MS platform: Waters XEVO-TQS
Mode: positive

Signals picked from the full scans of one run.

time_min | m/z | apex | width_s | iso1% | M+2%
6.70 | 131.640 | 1.3e8 | 140 | - | -
6.70 | 131.577 | 1.3e8 | 136 | - | -
6.70 | 132.018 | 1.3e8 | 150 | - | -
6.70 | 131.955 | 1.3e8 | 150 | - | -
6.70 | 131.892 | 1.3e8 | 150 | - | -
6.70 | 131.829 | 1.3e8 | 148 | - | -
6.73 | 282.138 | 1.3e8 | 34 | - | -
6.73 | 282.201 | 1.3e8 | 34 | - | -
6.73 | 282.264 | 1.3e8 | 34 | - | -
6.73 | 282.327 | 1.3e8 | 34 | - | -
6.73 | 282.390 | 1.3e8 | 34 | - | -
6.73 | 282.453 | 1.3e8 | 32 | - | -
6.73 | 319.444 | 1.3e8 | 34 | - | -
6.73 | 319.507 | 1.3e8 | 34 | - | -
6.73 | 319.570 | 1.3e8 | 36 | - | -
6.73 | 319.633 | 1.3e8 | 38 | - | -
6.73 | 319.696 | 1.3e8 | 38 | - | -
6.73 | 319.759 | 1.3e8 | 38 | - | -
6.73 | 319.822 | 1.3e8 | 38 | - | -
6.73 | 320.011 | 1.3e8 | 38 | - | -
6.73 | 320.074 | 1.3e8 | 38 | - | -
6.73 | 320.137 | 1.3e8 | 38 | - | -
6.73 | 320.200 | 1.3e8 | 38 | - | -
6.73 | 320.263 | 1.3e8 | 36 | - | -
6.73 | 320.326 | 1.3e8 | 32 | - | -
6.73 | 319.885 | 1.3e8 | 38 | - | -
6.73 | 320.389 | 1.3e8 | 30 | - | -
6.73 | 262.665 | 1.3e8 | 40 | - | -
6.73 | 262.728 | 1.3e8 | 40 | - | -
6.73 | 262.791 | 1.3e8 | 40 | - | -
6.73 | 262.854 | 1.3e8 | 42 | - | -
6.73 | 262.539 | 1.3e8 | 38 | - | -
6.73 | 280.814 | 1.3e8 | 90 | - | -
6.73 | 281.949 | 1.3e8 | 34 | - | -
6.73 | 282.012 | 1.3e8 | 34 | - | -
6.73 | 282.075 | 1.3e8 | 34 | - | -
6.73 | 281.886 | 1.3e8 | 34 | - | -
6.73 | 280.940 | 1.3e8 | 94 | - | -
6.73 | 281.003 | 1.3e8 | 94 | - | -
6.73 | 281.129 | 1.3e8 | 96 | - | -
6.73 | 281.507 | 1.3e8 | 84 | - | -
6.73 | 281.570 | 1.3e8 | 88 | - | -
6.73 | 281.634 | 1.3e8 | 84 | - | -
6.73 | 281.697 | 1.3e8 | 34 | - | -
6.73 | 281.760 | 1.3e8 | 34 | - | -
6.73 | 281.823 | 1.3e8 | 34 | - | -
6.73 | 280.877 | 1.3e8 | 94 | - | -
6.73 | 263.295 | 1.3e8 | 40 | - | -
6.73 | 263.358 | 1.3e8 | 40 | - | -
6.73 | 263.421 | 1.3e8 | 46 | - | -
6.73 | 263.232 | 1.3e8 | 40 | - | -
6.73 | 262.917 | 1.3e8 | 42 | - | -
6.73 | 262.980 | 1.3e8 | 42 | - | -
6.73 | 263.043 | 1.3e8 | 42 | - | -
6.73 | 263.106 | 1.3e8 | 42 | - | -
6.73 | 263.169 | 1.3e8 | 42 | - | -
6.73 | 415.035 | 1.3e8 | 22 | 63 | -
6.73 | 415.098 | 1.3e8 | 22 | 56 | -
6.73 | 415.161 | 1.3e8 | 22 | 50 | -
6.73 | 415.224 | 1.3e8 | 22 | - | -
6.73 | 415.287 | 1.3e8 | 20 | - | -
6.73 | 414.972 | 1.3e8 | 22 | - | -
6.73 | 114.118 | 1.3e8 | 44 | - | -
6.73 | 114.181 | 1.3e8 | 44 | - | -
6.73 | 414.909 | 1.3e8 | 22 | - | -
6.73 | 114.244 | 1.3e8 | 44 | - | -
6.73 | 114.307 | 1.3e8 | 36 | - | -
6.73 | 414.720 | 1.3e8 | 20 | - | -
6.73 | 414.783 | 1.3e8 | 22 | - | -
6.73 | 414.846 | 1.3e8 | 22 | - | -
6.73 | 395.943 | 1.3e8 | 16 | - | -
6.73 | 396.195 | 1.3e8 | 16 | - | -
6.73 | 396.132 | 1.3e8 | 18 | - | -
6.73 | 396.069 | 1.3e8 | 16 | - | -
6.73 | 396.006 | 1.3e8 | 16 | - | -
6.73 | 113.740 | 1.3e8 | 42 | - | -
6.73 | 414.342 | 1.3e8 | 24 | - | -
6.73 | 113.803 | 1.3e8 | 44 | - | -
6.73 | 113.866 | 1.3e8 | 44 | - | -
6.73 | 113.677 | 1.3e8 | 40 | - | -
6.73 | 113.929 | 1.3e8 | 44 | - | -
6.73 | 414.405 | 1.3e8 | 26 | - | -
6.73 | 113.992 | 1.3e8 | 44 | - | -
6.73 | 414.468 | 1.3e8 | 24 | - | -
6.73 | 414.531 | 1.3e8 | 22 | - | -
6.73 | 414.594 | 1.3e8 | 22 | - | -
6.73 | 414.657 | 1.3e8 | 20 | - | -
6.73 | 114.055 | 1.3e8 | 44 | - | -
6.73 | 113.613 | 1.3e8 | 32 | - | -
6.73 | 132.396 | 1.3e8 | 116 | - | -
6.73 | 131.514 | 1.3e8 | 120 | - | -
6.73 | 450.510 | 1.3e8 | 8 | - | -
6.77 | 282.579 | 1.3e8 | 30 | - | -
6.77 | 282.516 | 1.3e8 | 32 | - | -
6.77 | 262.602 | 1.3e8 | 40 | - | -
6.77 | 281.318 | 1.3e8 | 86 | - | -
6.77 | 263.799 | 1.3e8 | 88 | - | -
6.77 | 263.925 | 1.3e8 | 88 | - | -
6.77 | 264.051 | 1.3e8 | 88 | - | -
6.77 | 320.452 | 1.3e8 | 28 | - | -
